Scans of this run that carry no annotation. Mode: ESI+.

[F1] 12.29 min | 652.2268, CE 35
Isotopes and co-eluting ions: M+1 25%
• (490.041 100)
• (324.907 75)
• (310.157 20)
• (288.946 13)
• (342.868 11)
• (486.568 5)
• (258.849 3)
• (270.914 3)
• (199.154 3)
• (247.100 2)

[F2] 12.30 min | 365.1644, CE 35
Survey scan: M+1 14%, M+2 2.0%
• (183.051 100)
• (274.115 34)
• (283.248 26)
• (147.005 19)
• (347.134 9)
• (165.053 9)
• (305.227 8)
• (203.049 7)
• (273.313 5)
• (129.023 5)
• (284.303 4)
• (275.338 3)
• (320.300 3)
• (245.247 2)

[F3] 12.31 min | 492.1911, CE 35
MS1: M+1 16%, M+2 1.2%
• (148.089 100)
• (182.968 10)

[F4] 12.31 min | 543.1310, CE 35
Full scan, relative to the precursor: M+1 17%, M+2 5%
• (381.119 100)
• (363.219 9)

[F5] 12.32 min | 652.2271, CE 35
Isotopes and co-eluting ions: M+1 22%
• (489.975 100)
• (325.092 86)
• (310.087 32)
• (288.908 14)
• (324.390 12)
• (343.016 10)
• (306.708 7)
• (486.717 6)
• (271.141 6)
• (504.884 4)
• (342.136 3)
• (472.195 3)
• (451.196 3)

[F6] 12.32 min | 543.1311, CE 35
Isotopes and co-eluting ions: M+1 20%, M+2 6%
• (381.119 100)
• (363.089 5)

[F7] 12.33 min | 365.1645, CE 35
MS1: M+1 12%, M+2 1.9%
• (274.136 100)
• (183.100 83)
• (203.075 56)
• (283.331 54)
• (284.223 29)
• (305.175 24)
• (347.178 22)
• (194.236 21)
• (275.015 17)
• (185.094 16)
• (244.965 15)
• (329.286 12)
• (147.073 11)
• (282.153 7)

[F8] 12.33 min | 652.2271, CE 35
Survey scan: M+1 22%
• (490.109 100)
• (324.941 78)
• (310.169 31)
• (489.506 21)
• (342.939 16)
• (288.943 8)
• (271.123 5)
• (486.838 4)
• (472.221 3)
• (451.072 3)
• (504.957 3)
• (504.025 2)

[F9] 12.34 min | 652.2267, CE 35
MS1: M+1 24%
• (490.010 100)
• (324.959 77)
• (310.042 33)
• (489.330 12)
• (289.087 11)
• (342.723 8)
• (324.353 7)
• (271.068 4)
• (306.953 4)
• (288.330 3)
• (486.837 3)
• (472.002 3)
• (504.527 2)
• (505.300 2)

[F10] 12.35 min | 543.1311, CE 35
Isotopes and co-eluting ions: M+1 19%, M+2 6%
• (381.209 100)
• (363.104 5)

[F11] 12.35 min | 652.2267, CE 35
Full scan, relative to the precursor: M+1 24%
• (490.046 100)
• (325.082 63)
• (310.127 22)
• (342.909 10)
• (489.325 8)
• (288.979 7)
• (324.310 6)
• (486.518 5)
• (342.225 3)
• (271.098 3)
• (472.195 2)

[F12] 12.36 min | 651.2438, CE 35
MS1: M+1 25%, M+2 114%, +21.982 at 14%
• (297.234 100)
• (378.431 61)
• (326.270 46)
• (488.102 33)
• (487.045 24)
• (504.688 24)
• (325.026 24)
• (514.457 23)
• (462.267 18)
• (308.263 18)
• (515.170 14)
• (632.254 13)
• (399.014 12)
• (518.942 11)

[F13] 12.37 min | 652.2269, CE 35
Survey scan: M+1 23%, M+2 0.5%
• (490.134 100)
• (324.984 98)
• (489.426 21)
• (310.192 18)
• (288.905 11)
• (486.959 5)
• (504.776 3)
• (258.850 3)
• (472.377 2)

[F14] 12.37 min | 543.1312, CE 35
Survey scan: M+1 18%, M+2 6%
• (381.168 100)
• (363.126 3)

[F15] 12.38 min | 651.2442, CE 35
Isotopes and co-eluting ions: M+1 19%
• (324.811 100)
• (579.392 62)
• (325.897 30)
• (241.190 13)
• (489.215 6)

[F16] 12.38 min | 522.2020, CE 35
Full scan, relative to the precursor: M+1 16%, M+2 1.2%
• (298.345 100)
• (503.794 65)
• (342.881 52)
• (461.989 40)
• (325.350 35)
• (324.682 35)
• (487.203 28)
• (307.076 27)
• (431.050 22)
• (176.965 19)
• (466.946 17)
• (503.142 14)
• (336.807 14)
• (328.136 13)

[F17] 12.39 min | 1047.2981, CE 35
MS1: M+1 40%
• (991.414 100)

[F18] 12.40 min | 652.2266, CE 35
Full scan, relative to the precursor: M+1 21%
• (490.107 100)
• (324.925 78)
• (310.122 34)
• (288.927 14)
• (489.432 11)
• (306.854 5)
• (471.974 5)
• (271.177 4)
• (420.676 4)
• (451.185 3)
• (323.239 2)
• (486.716 2)
• (485.988 2)

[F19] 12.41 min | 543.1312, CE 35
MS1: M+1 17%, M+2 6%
• (381.120 100)
• (363.148 3)

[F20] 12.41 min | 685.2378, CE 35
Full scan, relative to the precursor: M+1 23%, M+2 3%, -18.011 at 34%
• (665.804 100)

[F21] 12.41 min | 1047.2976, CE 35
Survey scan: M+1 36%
• (885.397 100)
• (1029.786 20)
• (704.360 10)

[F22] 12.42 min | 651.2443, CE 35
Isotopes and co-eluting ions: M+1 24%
• (632.183 100)
• (325.349 62)
• (633.445 61)
• (479.466 48)
• (488.389 47)
• (326.122 38)
• (452.308 22)
• (591.254 15)
• (304.234 15)
• (486.995 13)

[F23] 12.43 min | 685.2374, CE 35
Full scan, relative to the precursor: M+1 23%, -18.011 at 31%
• (377.399 100)
• (429.212 85)
• (465.678 71)
• (401.159 59)

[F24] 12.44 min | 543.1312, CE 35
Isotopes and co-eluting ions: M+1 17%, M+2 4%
• (381.117 100)
• (363.186 4)

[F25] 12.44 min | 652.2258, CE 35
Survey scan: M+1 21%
• (490.096 100)
• (325.101 51)
• (310.057 21)
• (489.352 17)
• (342.770 12)
• (433.137 10)
• (288.742 9)
• (342.012 4)
• (570.983 4)
• (271.086 3)
• (470.076 2)

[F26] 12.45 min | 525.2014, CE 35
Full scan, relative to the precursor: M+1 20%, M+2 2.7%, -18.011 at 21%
• (443.970 100)
• (443.254 93)
• (362.396 62)
• (434.425 7)
• (183.179 4)
• (345.066 4)
• (363.451 2)
• (281.262 2)
• (508.258 2)
• (326.988 2)

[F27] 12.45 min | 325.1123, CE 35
• (162.916 100)
• (288.987 94)
• (268.184 90)
• (271.000 37)
• (144.948 34)
• (269.219 27)
• (126.984 17)
• (306.948 14)
• (258.989 12)
• (288.243 12)
• (96.968 11)
• (253.116 7)
• (223.002 3)
• (212.201 3)

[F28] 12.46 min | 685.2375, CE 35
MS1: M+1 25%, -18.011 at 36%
• (430.285 100)
• (324.925 86)
• (341.249 49)
• (342.853 36)

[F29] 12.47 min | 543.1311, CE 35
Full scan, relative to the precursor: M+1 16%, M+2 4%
• (381.134 100)

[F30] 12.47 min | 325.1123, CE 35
• (162.967 100)
• (288.898 95)
• (268.217 92)
• (271.094 35)
• (144.936 35)
• (269.211 29)
• (126.912 19)
• (307.085 15)
• (288.244 14)
• (253.127 12)
• (259.012 11)
• (97.018 10)
• (222.863 4)
• (212.103 4)

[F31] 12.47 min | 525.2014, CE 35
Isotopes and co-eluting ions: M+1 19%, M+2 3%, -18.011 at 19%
• (443.458 100)
• (362.241 23)
• (506.924 17)
• (183.043 15)
• (324.968 14)
• (444.314 11)
• (326.952 3)
• (272.264 3)
• (165.023 3)
• (505.978 3)
• (345.020 2)
• (353.792 2)

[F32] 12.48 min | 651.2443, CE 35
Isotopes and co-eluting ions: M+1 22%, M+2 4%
• (399.068 100)
• (471.287 97)
• (633.271 58)
• (361.034 55)
• (226.229 44)
• (632.510 42)
• (519.240 29)
• (408.084 19)

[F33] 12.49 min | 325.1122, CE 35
• (268.197 100)
• (162.965 94)
• (289.029 84)
• (271.095 37)
• (269.194 33)
• (144.927 32)
• (288.255 30)
• (258.924 16)
• (126.987 16)
• (306.929 14)
• (253.054 12)
• (96.902 10)
• (222.948 5)
• (247.084 5)

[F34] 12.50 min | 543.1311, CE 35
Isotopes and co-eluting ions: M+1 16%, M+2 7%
• (381.154 100)
• (363.325 2)

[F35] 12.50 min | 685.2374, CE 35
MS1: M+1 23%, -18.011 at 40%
• (429.054 100)
• (648.879 44)
• (614.060 37)
• (666.987 19)
• (597.518 12)

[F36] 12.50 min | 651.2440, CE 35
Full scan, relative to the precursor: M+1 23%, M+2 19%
• (487.789 100)
• (519.292 54)
• (488.872 44)
• (474.667 40)
• (529.269 36)
• (306.877 30)
• (433.109 27)
• (530.984 16)
• (563.176 12)

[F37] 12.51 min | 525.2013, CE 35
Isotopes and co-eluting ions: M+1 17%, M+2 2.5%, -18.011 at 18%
• (507.013 100)
• (363.148 96)
• (182.983 62)
• (362.073 37)
• (444.361 34)
• (507.887 20)
• (325.319 15)
• (345.146 14)
• (324.696 12)
• (506.229 8)
• (303.341 7)
• (163.169 7)
• (472.236 6)
• (434.162 4)

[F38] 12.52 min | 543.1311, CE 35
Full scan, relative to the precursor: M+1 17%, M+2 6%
• (381.140 100)
• (363.182 3)

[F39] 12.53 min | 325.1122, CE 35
• (268.169 100)
• (288.844 56)
• (162.924 43)
• (269.194 28)
• (271.113 16)
• (144.903 14)
• (258.856 9)
• (307.011 8)
• (126.971 7)
• (252.994 6)
• (97.033 4)
• (212.171 3)

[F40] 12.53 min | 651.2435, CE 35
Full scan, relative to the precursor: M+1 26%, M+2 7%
• (489.406 100)
• (324.940 83)
• (471.452 75)
• (475.192 47)

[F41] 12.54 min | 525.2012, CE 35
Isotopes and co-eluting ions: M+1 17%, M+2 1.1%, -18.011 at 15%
• (362.277 100)
• (344.927 54)
• (506.600 44)
• (507.217 34)
• (343.042 31)
• (444.364 20)
• (303.342 16)
• (507.925 15)
• (203.058 13)
• (325.403 12)
• (405.159 11)
• (389.249 11)
• (436.935 8)
• (285.017 6)

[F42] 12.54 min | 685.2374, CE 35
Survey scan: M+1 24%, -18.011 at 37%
• (667.711 100)
• (430.290 66)
• (509.184 54)
• (325.190 49)
• (666.542 37)
• (429.092 36)
• (446.085 26)
• (343.413 23)
• (505.011 19)
• (611.033 18)
• (284.961 15)
• (326.206 15)

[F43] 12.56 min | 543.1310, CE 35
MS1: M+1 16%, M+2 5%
• (381.192 100)
• (363.149 4)

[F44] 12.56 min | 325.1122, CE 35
• (268.182 100)
• (288.799 33)
• (162.968 26)
• (269.223 24)
• (271.086 10)
• (144.972 8)
• (258.818 6)
• (307.095 5)
• (127.051 5)
• (212.118 3)
• (253.233 2)
• (96.898 2)

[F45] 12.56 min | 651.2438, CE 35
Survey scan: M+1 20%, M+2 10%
• (488.419 100)
• (471.275 84)
• (633.152 77)
• (326.403 62)
• (324.912 59)
• (457.503 51)
• (489.327 49)
• (339.843 40)
• (297.018 35)
• (429.363 28)

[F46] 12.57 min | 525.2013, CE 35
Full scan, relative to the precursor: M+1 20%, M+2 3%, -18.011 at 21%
• (183.026 100)
• (324.842 29)
• (202.084 26)
• (507.444 24)
• (506.156 22)
• (321.110 19)
• (302.848 19)
• (343.163 15)
• (405.156 13)
• (362.255 13)
• (389.039 13)
• (304.235 11)
• (367.400 11)
• (345.192 10)

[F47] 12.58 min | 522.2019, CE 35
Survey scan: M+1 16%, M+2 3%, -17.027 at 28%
• (325.037 100)
• (504.949 55)
• (343.084 32)
• (487.047 28)
• (342.362 17)
• (346.179 14)
• (324.209 12)
• (486.430 12)
• (504.240 12)
• (162.962 11)
• (271.016 10)
• (468.957 9)
• (179.891 6)
• (307.060 6)

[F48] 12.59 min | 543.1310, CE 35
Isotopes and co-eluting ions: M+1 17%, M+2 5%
• (381.150 100)
• (363.146 2)

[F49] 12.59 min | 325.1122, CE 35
• (268.146 100)
• (269.242 24)
• (162.871 19)
• (289.062 17)
• (271.081 8)
• (145.002 5)
• (307.114 4)
• (212.130 3)
• (126.953 3)
• (252.978 2)

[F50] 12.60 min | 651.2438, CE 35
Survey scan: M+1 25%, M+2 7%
• (441.325 100)
• (443.300 46)
• (633.451 45)
• (482.174 40)
• (276.940 23)
• (489.384 20)

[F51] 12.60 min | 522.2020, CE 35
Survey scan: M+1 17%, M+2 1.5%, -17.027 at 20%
• (325.005 100)
• (504.427 46)
• (486.796 40)
• (343.111 22)
• (505.122 21)
• (324.321 15)
• (346.045 13)
• (163.140 13)
• (405.915 7)
• (289.005 6)
• (306.892 5)
• (403.059 4)
• (485.448 3)
• (252.954 3)

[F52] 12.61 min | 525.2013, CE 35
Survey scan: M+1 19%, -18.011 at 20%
• (506.482 100)
• (321.195 67)
• (444.383 55)
• (475.664 50)
• (489.327 45)
• (424.817 36)
• (435.184 36)
• (315.188 21)
• (479.035 21)
• (488.365 20)
• (363.206 20)
• (303.182 20)
• (470.118 17)
• (462.452 16)

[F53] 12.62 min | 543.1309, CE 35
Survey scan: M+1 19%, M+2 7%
• (381.210 100)
• (363.156 3)

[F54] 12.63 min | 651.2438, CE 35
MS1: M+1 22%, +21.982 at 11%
• (398.930 100)
• (504.747 85)
• (633.612 71)
• (584.574 46)
• (578.793 42)
• (364.355 40)
• (305.868 32)
• (632.115 32)
• (549.366 22)
• (603.435 21)

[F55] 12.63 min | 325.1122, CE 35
• (268.143 100)
• (269.182 24)
• (162.931 7)
• (289.112 7)
• (212.092 4)
• (271.099 3)
• (145.007 3)
• (307.116 2)
• (288.361 2)

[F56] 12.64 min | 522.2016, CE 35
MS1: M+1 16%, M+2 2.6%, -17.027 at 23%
• (325.059 100)
• (504.365 47)
• (342.841 37)
• (504.983 36)
• (486.503 23)
• (345.925 22)
• (487.164 13)
• (163.065 11)
• (341.781 8)
• (306.748 6)
• (469.217 6)
• (405.709 6)
• (458.240 6)
• (427.200 5)

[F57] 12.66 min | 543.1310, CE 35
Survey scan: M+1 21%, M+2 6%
• (381.121 100)
• (363.153 4)

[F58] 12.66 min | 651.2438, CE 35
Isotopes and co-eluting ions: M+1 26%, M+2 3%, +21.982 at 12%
• (221.235 100)
• (519.155 71)
• (633.441 40)
• (394.861 38)
• (271.318 33)
• (453.094 30)
• (442.185 29)
• (443.072 28)
• (487.753 20)
• (383.151 17)
• (338.749 16)
• (489.404 15)
• (417.152 8)
• (552.984 6)

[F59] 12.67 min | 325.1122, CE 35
• (268.166 100)
• (269.187 23)
• (162.910 7)
• (288.976 5)
• (212.050 3)
• (307.026 3)

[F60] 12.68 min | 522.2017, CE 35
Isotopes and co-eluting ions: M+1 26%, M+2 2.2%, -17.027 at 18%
• (325.154 100)
• (504.617 72)
• (486.891 38)
• (405.903 35)
• (346.090 35)
• (342.683 32)
• (503.896 19)
• (162.947 11)
• (343.290 9)
• (177.021 7)
• (393.041 6)
• (468.885 5)
• (334.931 5)
• (385.979 4)

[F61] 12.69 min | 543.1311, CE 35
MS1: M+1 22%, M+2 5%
• (381.184 100)
• (363.117 5)

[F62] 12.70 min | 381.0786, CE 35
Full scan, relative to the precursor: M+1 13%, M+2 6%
• (219.106 100)
• (201.027 69)
• (235.093 31)
• (290.352 29)
• (363.197 14)
• (277.010 12)
• (204.014 11)
• (321.131 11)
• (210.225 10)
• (362.252 9)
• (191.180 7)
• (289.114 5)
• (275.112 5)
• (260.858 4)

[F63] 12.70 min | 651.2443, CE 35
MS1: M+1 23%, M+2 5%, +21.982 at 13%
• (474.297 100)
• (325.874 86)
• (324.330 60)
• (553.238 51)
• (504.536 50)
• (503.285 46)
• (546.524 44)
• (573.876 40)
• (417.456 38)
• (429.144 36)
• (469.104 34)
• (521.275 25)
• (513.345 17)
• (438.996 17)

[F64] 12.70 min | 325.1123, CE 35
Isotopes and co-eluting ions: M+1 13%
• (268.196 100)
• (269.194 23)
• (289.045 5)
• (212.039 4)
• (163.082 3)
• (307.132 2)

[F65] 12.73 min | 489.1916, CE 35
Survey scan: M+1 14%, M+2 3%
• (471.358 100)
• (366.815 42)
• (146.035 40)
• (339.124 36)
• (401.311 21)
• (399.062 21)
• (279.224 18)
• (308.752 18)
• (216.132 17)
• (177.163 15)
• (355.096 13)
• (472.445 13)
• (341.330 12)
• (397.140 11)

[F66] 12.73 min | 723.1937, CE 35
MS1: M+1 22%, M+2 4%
• (512.396 100)
• (561.066 91)
• (705.632 59)
• (440.850 52)
• (559.918 52)

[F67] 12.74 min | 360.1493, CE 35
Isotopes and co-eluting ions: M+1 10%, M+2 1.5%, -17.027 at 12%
• (324.983 100)
• (342.960 73)
• (324.253 25)
• (288.867 24)
• (306.898 12)
• (341.714 9)
• (342.348 7)
• (180.058 7)
• (198.111 7)
• (163.015 5)
• (127.034 5)
• (276.883 4)
• (145.013 4)
• (259.105 4)

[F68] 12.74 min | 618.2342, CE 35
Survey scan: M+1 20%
• (466.943 100)
• (374.052 55)
• (529.576 49)
• (485.440 29)
• (581.203 21)
• (407.156 16)

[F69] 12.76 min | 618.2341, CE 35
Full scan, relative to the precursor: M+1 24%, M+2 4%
• (484.842 100)
• (276.157 97)
• (394.094 86)
• (377.873 56)
• (336.412 44)
• (406.699 41)

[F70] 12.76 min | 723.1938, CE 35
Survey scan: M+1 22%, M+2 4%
• (499.749 100)
• (543.286 75)
• (440.924 71)
• (381.161 49)
• (261.032 47)
• (561.388 39)
• (501.073 35)
• (423.079 20)
• (591.262 16)

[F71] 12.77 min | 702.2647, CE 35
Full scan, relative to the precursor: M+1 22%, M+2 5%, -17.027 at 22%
• (335.731 100)
• (540.151 32)
• (266.212 27)

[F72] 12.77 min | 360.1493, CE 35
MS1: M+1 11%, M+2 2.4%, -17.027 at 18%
• (324.841 100)
• (342.977 54)
• (289.154 14)
• (342.319 13)
• (324.023 9)
• (307.018 9)
• (197.974 6)
• (179.983 5)
• (276.736 5)
• (258.906 5)
• (163.039 5)
• (126.954 4)
• (144.871 4)
• (306.323 3)

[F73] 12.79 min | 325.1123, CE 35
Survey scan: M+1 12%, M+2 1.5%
• (288.874 100)
• (268.185 43)
• (271.106 34)
• (162.902 27)
• (144.955 15)
• (253.054 12)
• (258.990 12)
• (269.242 11)
• (127.000 11)
• (306.980 9)
• (247.119 6)
• (223.002 4)
• (258.234 4)
• (97.009 3)

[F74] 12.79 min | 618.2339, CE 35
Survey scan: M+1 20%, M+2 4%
• (335.734 100)
• (337.404 59)
• (580.970 45)
• (485.416 31)
• (240.200 31)
• (455.467 17)
• (323.007 15)
• (293.272 12)

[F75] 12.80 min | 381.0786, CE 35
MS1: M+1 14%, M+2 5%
• (219.065 100)
• (201.053 92)
• (204.163 12)
• (235.144 6)

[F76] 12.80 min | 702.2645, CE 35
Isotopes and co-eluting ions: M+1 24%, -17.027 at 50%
• (431.248 100)
• (377.273 70)
• (539.434 70)

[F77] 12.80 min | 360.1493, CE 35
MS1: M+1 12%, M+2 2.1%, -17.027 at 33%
• (324.940 100)
• (342.928 61)
• (342.281 24)
• (288.883 24)
• (324.267 19)
• (306.837 10)
• (198.122 10)
• (180.009 6)
• (144.930 5)
• (127.035 5)
• (162.873 5)

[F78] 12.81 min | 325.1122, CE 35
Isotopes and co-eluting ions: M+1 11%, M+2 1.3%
• (289.058 100)
• (271.026 45)
• (163.087 29)
• (268.168 26)
• (144.905 20)
• (258.905 18)
• (127.002 15)
• (253.066 14)
• (307.069 12)
• (269.257 9)
• (247.092 4)
• (223.007 4)
• (96.992 3)
• (229.142 2)

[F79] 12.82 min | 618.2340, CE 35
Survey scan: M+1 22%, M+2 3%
• (336.341 100)
• (309.352 67)
• (437.268 65)
• (334.208 56)
• (461.199 54)
• (310.262 38)
• (353.788 35)
• (523.418 32)
• (287.138 21)
• (466.711 18)
• (337.683 15)

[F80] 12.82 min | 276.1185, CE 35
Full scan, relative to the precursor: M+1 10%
• (146.999 100)
• (130.059 29)

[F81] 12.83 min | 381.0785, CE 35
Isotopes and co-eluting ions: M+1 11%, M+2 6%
• (201.028 100)
• (219.082 75)
• (204.024 10)

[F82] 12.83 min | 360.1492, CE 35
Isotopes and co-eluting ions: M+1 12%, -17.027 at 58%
• (324.965 100)
• (342.920 63)
• (288.933 22)
• (342.301 21)
• (324.127 18)
• (306.930 11)
• (258.892 7)
• (179.982 7)
• (162.975 6)
• (144.856 5)
• (198.115 5)
• (127.040 5)
• (276.893 5)
• (306.275 4)

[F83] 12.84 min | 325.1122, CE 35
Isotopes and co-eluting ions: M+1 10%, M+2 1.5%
• (288.959 100)
• (271.070 41)
• (162.944 30)
• (288.337 29)
• (144.923 21)
• (258.949 19)
• (126.953 14)
• (268.158 12)
• (253.186 11)
• (307.106 10)
• (269.200 8)
• (247.069 6)
• (216.860 4)
• (96.930 3)

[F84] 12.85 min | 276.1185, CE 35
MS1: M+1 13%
• (146.990 100)
• (129.962 31)

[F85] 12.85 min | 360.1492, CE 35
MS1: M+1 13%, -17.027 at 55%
• (324.860 100)
• (342.879 61)
• (289.063 16)
• (324.074 14)
• (342.084 9)
• (307.078 9)
• (180.036 7)
• (162.988 5)
• (198.115 5)
• (276.924 4)
• (127.001 4)
• (258.978 4)
• (306.327 4)
• (145.033 3)

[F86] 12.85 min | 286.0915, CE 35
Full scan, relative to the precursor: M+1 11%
• (123.961 100)

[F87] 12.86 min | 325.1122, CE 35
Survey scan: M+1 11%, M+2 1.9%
• (288.958 100)
• (271.020 39)
• (162.872 30)
• (288.322 25)
• (144.977 21)
• (258.906 17)
• (127.044 13)
• (252.977 12)
• (268.216 10)
• (307.007 9)
• (269.263 6)
• (247.033 6)
• (223.058 3)
• (217.020 3)

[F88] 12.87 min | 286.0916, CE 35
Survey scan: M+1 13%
• (123.920 100)

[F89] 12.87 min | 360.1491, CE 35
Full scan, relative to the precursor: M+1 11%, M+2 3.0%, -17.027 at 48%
• (325.048 100)
• (343.016 73)
• (324.281 33)
• (288.929 21)
• (306.901 18)
• (342.190 17)
• (180.016 7)
• (198.013 6)
• (163.002 6)
• (126.973 5)
• (144.963 4)
• (259.103 4)
• (277.031 2)

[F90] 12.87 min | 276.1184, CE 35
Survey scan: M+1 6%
• (146.974 100)
• (129.955 32)

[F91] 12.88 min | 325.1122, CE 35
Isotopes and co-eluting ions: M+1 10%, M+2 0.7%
• (288.973 100)
• (271.043 38)
• (162.884 27)
• (288.286 27)
• (144.911 20)
• (258.988 16)
• (126.962 14)
• (253.049 12)
• (268.179 11)
• (307.080 9)
• (247.016 5)
• (269.188 5)
• (258.140 5)
• (223.135 3)

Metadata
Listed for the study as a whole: Petroselinum crispum, blank sample
Instrument: LTQ-FT (Thermo Fisher Scientific)
Run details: treatment: cultivation shelf grown; organism: Petroselinum crispum; tissue: root; cultivar: Paramount
Project: LC-MS analysis of parsley
